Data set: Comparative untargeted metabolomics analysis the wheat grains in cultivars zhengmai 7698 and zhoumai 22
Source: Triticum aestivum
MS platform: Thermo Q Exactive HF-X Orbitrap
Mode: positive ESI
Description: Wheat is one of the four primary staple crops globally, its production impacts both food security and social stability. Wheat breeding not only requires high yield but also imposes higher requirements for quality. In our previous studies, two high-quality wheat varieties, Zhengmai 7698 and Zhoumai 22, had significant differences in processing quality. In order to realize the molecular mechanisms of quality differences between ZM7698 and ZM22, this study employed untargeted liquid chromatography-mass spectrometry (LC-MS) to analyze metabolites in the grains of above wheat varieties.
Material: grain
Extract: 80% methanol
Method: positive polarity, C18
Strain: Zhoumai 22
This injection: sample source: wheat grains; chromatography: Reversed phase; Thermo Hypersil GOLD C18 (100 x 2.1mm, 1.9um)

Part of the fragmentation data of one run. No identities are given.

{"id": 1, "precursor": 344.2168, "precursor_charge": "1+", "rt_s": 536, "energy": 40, "msms": [[90.9771,100],[276.2300,41],[84.9601,3],[277.2335,3],[300.9548,3]]}

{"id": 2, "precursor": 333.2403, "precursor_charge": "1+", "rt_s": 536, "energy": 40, "msms": [[333.2401,100],[135.0031,25],[301.2137,15],[301.0750,10],[301.1425,10],[264.9608,6],[300.9467,6],[80.9483,6],[95.0856,3],[56.9656,2],[128.9533,2],[64.9777,2],[236.9654,2],[302.2145,2],[68.0425,2],[121.8554,2],[125.0097,2]]}

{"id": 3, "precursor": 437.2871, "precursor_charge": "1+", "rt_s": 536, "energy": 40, "msms": [[317.1788,100],[437.2926,36],[391.2153,19],[335.1896,18],[318.1820,11],[56.9655,10],[110.9759,4],[128.9859,2],[349.2056,2],[336.1932,2],[392.2184,2],[97.9678,2],[300.9445,2]]}

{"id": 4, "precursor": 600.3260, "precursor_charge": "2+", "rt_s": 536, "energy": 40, "msms": [[600.3198,100],[95.0861,16],[214.7557,14],[214.7291,13],[1177.6758,12],[497.1589,12],[555.2769,7],[542.3144,6],[93.0696,6],[203.0063,5],[319.1915,5],[109.1007,5],[1178.6661,5],[300.9837,5],[300.9442,5],[331.1703,4],[146.9804,4],[107.0851,4],[262.0791,4],[86.0965,4],[105.0696,4],[91.0544,4],[83.0859,4],[158.9955,3],[96.0882,3],[375.1938,3],[121.1008,3],[98.9745,3]]}

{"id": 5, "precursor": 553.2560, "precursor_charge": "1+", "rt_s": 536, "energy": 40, "msms": [[553.2615,100],[419.1846,4],[300.9754,3],[377.2654,2],[105.0703,1],[300.2305,1],[90.9775,1],[292.8883,1]]}

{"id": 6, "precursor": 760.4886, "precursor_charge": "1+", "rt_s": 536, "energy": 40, "msms": [[184.0735,100],[86.0970,21],[125.0000,18],[457.2327,16],[455.2179,7],[60.0815,4],[185.0774,3],[120.9663,2],[71.0738,2]]}

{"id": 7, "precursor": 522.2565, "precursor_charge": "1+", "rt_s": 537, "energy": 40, "msms": [[461.2035,100],[522.2566,92],[184.0734,46],[167.9797,42],[124.9375,39],[185.0770,17],[186.0779,13],[86.0969,11],[124.9999,9],[62.9824,7],[185.9903,6],[462.2070,5],[142.9480,4],[214.8033,4],[87.1001,3],[60.0814,2],[198.9746,2],[58.0261,2],[127.0041,2]]}

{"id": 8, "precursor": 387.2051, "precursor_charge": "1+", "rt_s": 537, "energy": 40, "msms": [[285.1737,100],[303.1844,47],[387.2048,33],[267.1633,23],[341.1998,22],[56.9656,21],[286.1769,7],[112.9913,7],[131.0015,5],[299.1896,5],[359.2098,5],[304.1879,3],[317.1999,3],[71.9525,3],[105.0702,3],[84.9602,2],[149.0126,2]]}

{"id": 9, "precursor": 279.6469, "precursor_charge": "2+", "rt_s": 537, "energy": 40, "msms": [[279.6469,100],[240.0995,51],[319.1944,50],[129.5244,37],[184.0735,32],[337.2048,31],[157.5376,27],[86.0969,25],[124.9999,21],[148.5322,19],[104.1073,19],[138.5296,17],[81.0704,15],[262.2249,14],[270.6417,13],[95.0860,13],[67.0549,13],[56.9656,12],[112.9913,10],[181.0261,9],[213.7683,9],[320.1973,8],[180.9574,8],[244.2147,7],[109.1014,7],[120.5194,6],[241.1041,5],[131.0014,5]]}

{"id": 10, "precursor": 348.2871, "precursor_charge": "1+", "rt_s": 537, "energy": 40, "msms": [[348.2879,100],[317.1787,21],[335.1883,5],[56.9655,3],[334.2044,3],[316.1945,2],[300.9628,2],[149.0120,2],[131.0019,1],[110.9756,1],[274.1842,1],[196.1121,1],[128.9860,1],[320.2267,1],[67.0549,1],[81.0705,1],[95.0859,1],[93.0704,1]]}

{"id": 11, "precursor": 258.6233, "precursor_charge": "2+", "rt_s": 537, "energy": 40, "msms": [[473.1978,100],[154.9417,59],[136.9312,56],[245.2298,54],[455.1869,49],[319.1947,31],[210.9683,31],[59.0319,30],[172.9525,30],[91.0579,26],[337.2052,21],[474.2017,20],[75.0267,20],[73.0475,20],[93.0372,18],[228.9784,17],[77.0424,16],[227.0530,14],[105.0734,14],[104.1074,12],[192.9574,11],[300.9703,10],[62.0608,10],[456.1916,9],[61.0113,9],[119.0886,8],[487.2097,7],[399.1616,6]]}

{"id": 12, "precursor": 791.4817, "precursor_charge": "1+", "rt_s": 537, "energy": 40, "msms": [[198.9743,100],[791.4875,47],[124.9377,9],[176.9928,6],[216.9849,5],[300.9568,4],[629.3470,4],[461.2067,4],[437.2050,3],[195.0034,2]]}

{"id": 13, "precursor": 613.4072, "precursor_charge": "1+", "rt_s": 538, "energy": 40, "msms": [[613.4073,100],[300.9667,4],[203.0533,1],[545.3299,1],[536.9062,1],[258.9931,1],[86.0964,1],[584.2857,1],[312.6712,1],[271.0930,1],[244.7223,1]]}

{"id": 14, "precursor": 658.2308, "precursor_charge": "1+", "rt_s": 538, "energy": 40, "msms": [[522.2573,100],[461.2039,95],[167.9798,33],[124.9377,30],[300.9448,9],[523.2590,8],[104.1070,6],[185.9908,6],[462.2074,5],[62.9823,5],[300.9888,5],[522.1684,4],[590.2336,4],[86.0968,3],[142.9475,3],[461.1292,3],[58.0265,3],[536.1761,2],[177.9134,2],[184.0732,2],[143.9278,2],[112.0314,2]]}

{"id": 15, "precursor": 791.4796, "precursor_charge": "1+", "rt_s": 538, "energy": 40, "msms": [[198.9744,100],[791.4873,48],[214.2318,13],[124.9376,8],[216.9845,6],[176.9926,5],[629.3486,4],[461.2032,4],[300.9564,3],[301.2111,3],[195.0041,3],[437.2047,2]]}

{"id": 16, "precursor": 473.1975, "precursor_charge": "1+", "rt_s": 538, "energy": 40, "msms": [[473.1979,100],[154.9417,58],[136.9311,55],[455.1868,45],[319.1943,31],[172.9524,29],[210.9679,26],[337.2047,22],[228.9784,19],[192.9576,8],[118.9206,6],[399.1603,6],[56.9655,4],[190.9628,4],[347.2353,4],[456.1897,4],[168.9573,3],[213.9925,3],[64.9783,3],[317.1791,2],[320.1964,2],[90.9771,2],[351.2217,2],[186.9688,2],[102.9261,2],[335.1891,2],[220.9352,2],[242.9948,2]]}

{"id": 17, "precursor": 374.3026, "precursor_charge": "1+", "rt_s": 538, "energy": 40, "msms": [[374.3026,100],[300.9489,2],[314.1968,1],[342.1912,1],[88.9531,1],[169.0343,1],[80.0445,1],[177.9071,1],[132.1475,1]]}

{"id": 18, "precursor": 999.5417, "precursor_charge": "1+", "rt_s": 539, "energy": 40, "msms": [[522.2568,100],[461.2037,72],[214.8126,25],[167.9799,22],[214.8388,21],[124.9375,14],[300.9678,12],[523.2585,6],[185.9902,5],[462.2111,5],[765.0450,4],[427.8430,3],[75.0413,3],[354.8555,3],[93.8844,3],[461.2791,3]]}

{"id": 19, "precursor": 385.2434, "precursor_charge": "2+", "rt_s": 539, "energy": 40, "msms": [[473.1972,100],[455.1871,42],[136.9309,29],[154.9418,29],[258.6237,28],[210.9681,25],[254.2482,25],[213.9102,25],[319.1944,24],[474.2001,20],[172.9527,13],[337.2032,11],[62.0607,10],[192.9574,10],[228.9780,10],[69.0707,9],[300.9714,8],[213.9359,7],[456.1914,7],[83.0858,6],[259.1257,6],[219.2114,6],[181.0718,6],[237.2222,6],[487.2124,6],[353.2362,5],[57.0706,5],[95.0860,5]]}

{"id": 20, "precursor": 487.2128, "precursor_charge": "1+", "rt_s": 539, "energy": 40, "msms": [[473.1971,100],[136.9310,57],[154.9416,56],[455.1866,55],[210.9678,34],[172.9523,28],[228.9785,22],[319.1942,22],[337.2045,16],[192.9574,11],[474.2007,6],[118.9207,5],[215.8073,4],[190.9627,4],[456.1889,3],[399.1604,3],[56.9655,3],[102.9259,3],[168.9574,3],[186.9678,2],[212.9837,2],[142.9385,2],[350.8935,2],[90.9768,2],[224.9831,2],[335.1886,2]]}

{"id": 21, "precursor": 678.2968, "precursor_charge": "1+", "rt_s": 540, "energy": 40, "msms": [[516.3226,100],[515.3192,29],[542.3205,24],[146.9816,13],[300.9697,11],[86.0969,7],[483.2488,6],[347.0926,5],[461.2018,5],[81.0703,4],[337.2755,4],[348.0991,4],[516.2341,3],[185.0437,3]]}

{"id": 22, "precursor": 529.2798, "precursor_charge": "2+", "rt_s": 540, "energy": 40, "msms": [[276.2299,100],[104.1074,41],[498.7543,19],[473.1972,11],[461.2043,10],[974.5211,9],[499.2554,8],[184.0737,7],[300.9494,6],[86.0969,6],[377.2665,5],[319.1958,4],[136.9310,4],[681.2993,4],[455.1870,4],[321.2270,4],[1035.5809,4],[975.5222,3],[154.9421,3],[210.9690,3],[337.2048,3],[710.8052,2],[474.2052,2],[542.3254,2],[240.0992,2],[124.9999,2],[300.9921,2]]}

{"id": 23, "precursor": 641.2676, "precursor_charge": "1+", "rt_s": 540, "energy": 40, "msms": [[286.9903,100],[641.2670,48],[124.9376,11],[461.2047,8],[214.0784,8],[304.9992,6],[268.9803,5],[214.0520,5],[142.9483,5],[300.9720,3]]}

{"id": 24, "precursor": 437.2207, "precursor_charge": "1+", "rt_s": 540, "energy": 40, "msms": [[317.1787,100],[391.2155,17],[335.1895,17],[318.1821,10],[213.8576,5],[56.9669,5],[110.9773,3],[349.2049,3],[128.9880,2],[392.2181,2],[56.9633,2]]}

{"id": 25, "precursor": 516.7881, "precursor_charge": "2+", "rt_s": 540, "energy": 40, "msms": [[104.1073,100],[473.1976,77],[457.2324,56],[455.1868,30],[136.9311,25],[154.9418,22],[319.1940,21],[146.9817,20],[86.0970,16],[474.2014,16],[210.9680,16],[458.2362,14],[337.2049,14],[989.5262,8],[172.9528,8],[456.1902,7],[311.2570,7],[192.9578,7],[228.9784,7],[971.5138,7],[487.2104,5],[105.1109,4],[990.5311,4],[158.9964,4],[98.9755,4],[179.9733,4],[320.1978,4],[81.0705,3]]}

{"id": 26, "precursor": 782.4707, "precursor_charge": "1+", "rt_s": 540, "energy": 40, "msms": [[184.0734,100],[146.9817,65],[86.0956,49],[723.4927,36],[461.2040,31],[599.4998,28],[124.9999,18],[124.9376,18],[459.1881,10],[95.0845,10],[71.0722,7],[81.0691,7],[57.0694,6],[577.5201,5],[67.0537,5],[69.0693,5],[71.0848,5],[83.0848,4],[55.0539,4],[85.1004,4],[142.9484,4],[109.1000,3],[97.1002,3],[93.0690,3],[60.0803,3],[300.9834,2],[462.2147,2]]}

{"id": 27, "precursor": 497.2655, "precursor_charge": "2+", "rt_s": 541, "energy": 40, "msms": [[473.1968,100],[465.3336,60],[213.3948,48],[184.0733,45],[455.1864,34],[154.9412,28],[319.1939,27],[213.3690,24],[300.9677,19],[210.9674,19],[136.9310,18],[337.2036,17],[889.4326,17],[104.1073,16],[871.4163,16],[172.9518,15],[474.1999,14],[192.9583,10],[86.0972,10],[228.9792,8],[337.2741,8],[156.9540,7],[971.6449,7],[185.0771,6],[399.1603,6],[872.4253,6],[950.4868,6],[478.2968,5]]}

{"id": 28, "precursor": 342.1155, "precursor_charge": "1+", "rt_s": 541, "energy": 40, "msms": [[342.1160,100],[314.1978,9],[215.9114,5],[88.9530,4],[296.1890,2],[312.1826,1],[215.8866,1],[300.9761,1],[283.2631,1],[181.0498,1],[310.2043,1],[60.9584,1],[294.1717,1],[76.0223,1],[90.9767,1],[68.0499,1]]}

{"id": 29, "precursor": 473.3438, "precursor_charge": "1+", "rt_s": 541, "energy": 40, "msms": [[473.3446,100],[154.9416,52],[136.9310,51],[455.1866,41],[172.9522,30],[319.1942,29],[210.9679,25],[337.2049,19],[228.9783,17],[192.9573,8],[347.1716,7],[118.9206,6],[456.1898,5],[190.9628,5],[399.1596,5],[300.9615,4],[56.9655,4],[168.9574,3],[320.1966,3],[64.9781,2],[351.2191,2],[186.9680,2],[338.2092,2],[90.9768,2],[242.9940,2],[131.0011,2],[335.1890,2],[58.0657,1]]}

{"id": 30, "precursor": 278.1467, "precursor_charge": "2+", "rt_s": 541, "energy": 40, "msms": [[278.1457,100],[81.0705,32],[131.0016,32],[261.2213,27],[95.0860,26],[67.0549,25],[149.0122,18],[147.0308,16],[109.1015,16],[243.2109,11],[123.1171,11],[156.0362,9],[93.0704,9],[121.1014,8],[69.0705,8],[293.0541,8],[135.1170,8],[107.0859,7],[149.1325,6],[83.0861,6],[197.1194,6],[163.1481,6],[55.0550,6],[79.0547,5],[112.9914,5],[191.0225,5],[98.9757,5],[137.1323,4]]}

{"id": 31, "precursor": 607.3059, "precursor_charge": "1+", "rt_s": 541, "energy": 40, "msms": [[539.3189,100],[184.0736,23],[300.9456,15],[300.9889,8],[540.3184,7],[104.1075,6],[561.2913,6],[124.9995,5],[86.0965,5],[98.9751,4],[281.1778,4],[347.6729,4],[301.9407,3],[176.9227,3],[57.0705,3]]}

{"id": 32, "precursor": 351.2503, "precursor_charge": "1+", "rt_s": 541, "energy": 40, "msms": [[319.1943,100],[351.2509,97],[337.2050,87],[56.9656,16],[320.1973,12],[338.2080,9],[90.9771,7],[110.9755,5],[335.2923,5],[95.0862,5],[300.9433,4],[128.9860,4],[81.0703,4],[67.0546,4],[71.9523,3],[97.9678,3],[300.9872,3],[282.9046,3],[239.0967,2],[109.1014,2],[218.8691,2]]}

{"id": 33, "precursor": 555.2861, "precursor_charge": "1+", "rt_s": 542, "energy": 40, "msms": [[555.2905,100],[98.9758,45],[319.1945,41],[293.0544,31],[112.9913,30],[158.9966,29],[337.2050,28],[275.0439,22],[131.0017,22],[379.2155,12],[56.9656,11],[177.0072,11],[199.0279,8],[116.9862,7],[143.0016,7],[219.0183,7],[149.0124,6],[124.9911,5],[173.0124,5],[110.9757,4],[237.0281,4],[170.9969,4],[185.0124,4],[191.0228,4],[311.0633,3],[140.9858,3],[351.2202,3],[209.0132,3]]}

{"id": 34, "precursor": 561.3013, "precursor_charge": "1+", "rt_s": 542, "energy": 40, "msms": [[259.0787,100],[299.0712,94],[561.3017,86],[281.0606,29],[325.2112,27],[104.9925,21],[137.0184,13],[116.9926,7],[147.0028,5],[62.9817,5],[288.9215,5],[135.0032,4],[90.9771,4],[474.2010,4],[119.0079,4],[385.2190,4],[88.9978,4],[207.0241,4],[177.0139,2],[191.0291,2],[456.1925,2]]}

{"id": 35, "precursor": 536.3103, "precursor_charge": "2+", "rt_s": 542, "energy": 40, "msms": [[536.3127,100],[278.1456,19],[131.0016,16],[461.2036,15],[181.9954,12],[147.0308,12],[149.0122,9],[156.0361,8],[319.1941,7],[293.0540,7],[81.0704,5],[95.0859,5],[158.9964,5],[455.2844,5],[124.9377,4],[337.2050,4],[98.9757,4],[197.1194,4],[112.9912,4],[278.6475,4],[97.0289,3],[191.0230,3],[203.0225,2],[109.1015,2],[300.9485,2],[311.0654,2],[85.0291,2],[173.0121,2]]}

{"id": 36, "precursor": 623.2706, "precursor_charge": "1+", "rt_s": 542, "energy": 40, "msms": [[401.1975,100],[577.2657,89],[315.0364,78],[206.9943,27],[138.9678,23],[180.9784,21],[623.2681,18],[413.1962,12],[170.9942,10],[333.0462,9],[192.9786,9],[300.9636,9],[578.2707,9],[120.9573,8],[213.0046,7],[194.9951,7],[359.1867,6],[402.2017,6],[152.9837,5],[166.9634,5],[225.0051,5],[96.9576,4],[313.0215,4],[361.0405,4],[415.2131,4],[222.9901,3],[209.0114,3],[98.9758,3]]}

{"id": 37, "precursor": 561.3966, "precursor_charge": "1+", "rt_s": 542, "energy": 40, "msms": [[561.4006,100],[259.0788,92],[299.0713,91],[281.0608,28],[325.2114,24],[104.9926,24],[137.0185,11],[116.9925,8],[62.9818,6],[288.9223,5],[119.0083,5],[385.2196,4],[135.0030,4],[88.9978,4],[147.0026,4],[90.9771,3],[474.2008,3],[207.0244,3],[177.0149,3],[300.0749,3],[260.0827,3],[191.0291,2]]}

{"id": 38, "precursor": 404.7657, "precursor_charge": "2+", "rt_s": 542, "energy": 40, "msms": [[278.1457,100],[278.6475,27],[131.0017,16],[147.0309,13],[149.0122,11],[156.0362,7],[123.0443,7],[81.0705,7],[67.0549,6],[95.0860,5],[293.0536,4],[69.0706,4],[191.0227,3],[98.9757,3],[279.1479,3],[203.0232,3],[197.1192,3],[124.0475,2],[97.0290,2],[109.1016,2],[158.9966,2],[319.1955,2],[93.0703,2]]}

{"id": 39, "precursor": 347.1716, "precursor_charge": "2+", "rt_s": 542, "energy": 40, "msms": [[347.1721,100],[131.0016,17],[266.1457,12],[149.0121,11],[147.0308,11],[293.0545,10],[57.0707,9],[71.0862,6],[191.0226,4],[156.0361,4],[98.9758,4],[73.0290,4],[215.7640,4],[158.9966,4],[311.0661,4],[266.6477,3],[219.0516,3],[112.9914,3],[203.0226,3],[97.0290,3],[334.2054,3],[95.0861,3],[85.1018,3],[313.2041,3],[228.0572,3],[217.0381,2],[338.1694,2],[81.0704,2]]}

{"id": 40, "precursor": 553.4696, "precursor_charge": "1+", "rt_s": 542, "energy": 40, "msms": [[198.9743,100],[300.2301,24],[124.9375,12],[276.2292,7],[216.9847,7],[461.2030,6],[142.9473,3],[300.9431,3],[300.9839,3]]}

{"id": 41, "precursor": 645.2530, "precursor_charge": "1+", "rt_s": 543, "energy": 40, "msms": [[645.2565,100],[213.8156,93],[383.0239,83],[401.1978,77],[315.0359,75],[577.2644,38],[206.9939,32],[138.9674,29],[423.1776,24],[180.9788,23],[300.9801,20],[206.9564,20],[170.9946,19],[192.9797,17],[188.9462,16],[248.9667,15],[194.9948,13],[441.1920,10],[166.9621,10],[413.1968,9],[599.2492,9],[359.1880,8],[365.0147,8],[333.0453,8],[469.1855,7],[120.9572,7],[222.9901,6],[232.9724,6]]}

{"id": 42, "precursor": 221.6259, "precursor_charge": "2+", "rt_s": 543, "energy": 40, "msms": [[90.9771,100],[58.0659,51],[95.0861,10],[138.0912,7],[81.0704,6],[187.1484,5],[96.0810,5],[121.1011,5],[109.1013,4],[67.0547,4],[205.1593,4],[300.9831,3],[162.1282,3],[148.0755,3],[93.0700,3],[160.0759,2],[119.0854,2],[300.9408,2]]}

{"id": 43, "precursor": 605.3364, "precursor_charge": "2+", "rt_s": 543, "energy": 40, "msms": [[347.1712,100],[213.5211,63],[104.1073,54],[559.2839,31],[524.3102,30],[347.6718,28],[131.0015,26],[147.0309,23],[293.0541,19],[266.1450,18],[524.8099,17],[320.1977,17],[300.9354,16],[180.9576,14],[282.9268,14],[338.2078,12],[86.0966,12],[300.9750,11],[156.0362,11],[149.0119,11],[319.1939,10],[226.9004,9],[105.1103,9],[198.9684,9],[461.2035,8],[158.9964,8],[244.9109,8],[228.0572,8]]}

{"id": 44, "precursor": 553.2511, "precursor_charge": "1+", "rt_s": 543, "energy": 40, "msms": [[198.9743,100],[553.2495,83],[124.9376,12],[300.2296,11],[216.9849,7],[461.2030,7],[276.2295,4],[300.9735,3],[142.9481,3]]}

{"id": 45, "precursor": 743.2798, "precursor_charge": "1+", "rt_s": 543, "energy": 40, "msms": [[300.9777,100],[709.3039,35],[730.8969,35],[90.9774,32],[531.3567,31],[300.9190,31],[517.8978,30],[136.9440,30]]}

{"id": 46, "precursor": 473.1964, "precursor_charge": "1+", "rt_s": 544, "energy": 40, "msms": [[473.1991,100],[154.9417,61],[136.9311,56],[455.1867,44],[172.9525,32],[319.1945,29],[210.9679,28],[337.2060,23],[228.9787,20],[347.1721,18],[64.9781,9],[200.9516,7],[192.9578,7],[118.9203,6],[300.9543,5],[399.1613,5],[190.9634,4],[90.9770,4],[131.0014,4],[56.9655,4],[186.9693,3],[102.9257,3]]}

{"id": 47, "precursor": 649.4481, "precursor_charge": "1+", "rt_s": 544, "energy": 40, "msms": [[649.4501,100],[300.9706,9],[184.0737,2],[69.0706,2],[201.9506,1],[249.0416,1],[65.8946,1]]}

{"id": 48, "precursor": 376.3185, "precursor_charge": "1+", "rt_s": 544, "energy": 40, "msms": [[376.3182,100],[300.9518,2],[350.2366,1]]}

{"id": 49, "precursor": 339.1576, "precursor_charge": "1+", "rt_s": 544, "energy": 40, "msms": [[339.1578,100],[142.9386,37],[311.2089,22],[84.9603,11],[293.1981,4],[309.1934,4],[291.1815,2],[310.2061,1],[95.0860,1],[69.0705,1],[56.9654,1],[55.0550,1],[67.0550,1],[300.9682,1],[329.2191,1],[81.0704,1]]}

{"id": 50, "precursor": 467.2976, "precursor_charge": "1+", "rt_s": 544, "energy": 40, "msms": [[467.2975,100],[51.9200,3],[262.9231,2],[51.9231,2],[64.9781,1],[51.9258,1],[232.9287,1],[194.9358,1],[300.9763,1],[51.9287,1],[158.9274,1],[330.9092,1]]}

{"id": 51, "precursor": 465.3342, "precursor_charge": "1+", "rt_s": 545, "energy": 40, "msms": [[465.3401,100],[385.2902,2],[339.1583,2],[300.9442,2],[300.9838,2],[433.3464,2],[321.2267,1],[303.2186,1],[81.0706,1],[143.9771,1],[65.9872,1]]}
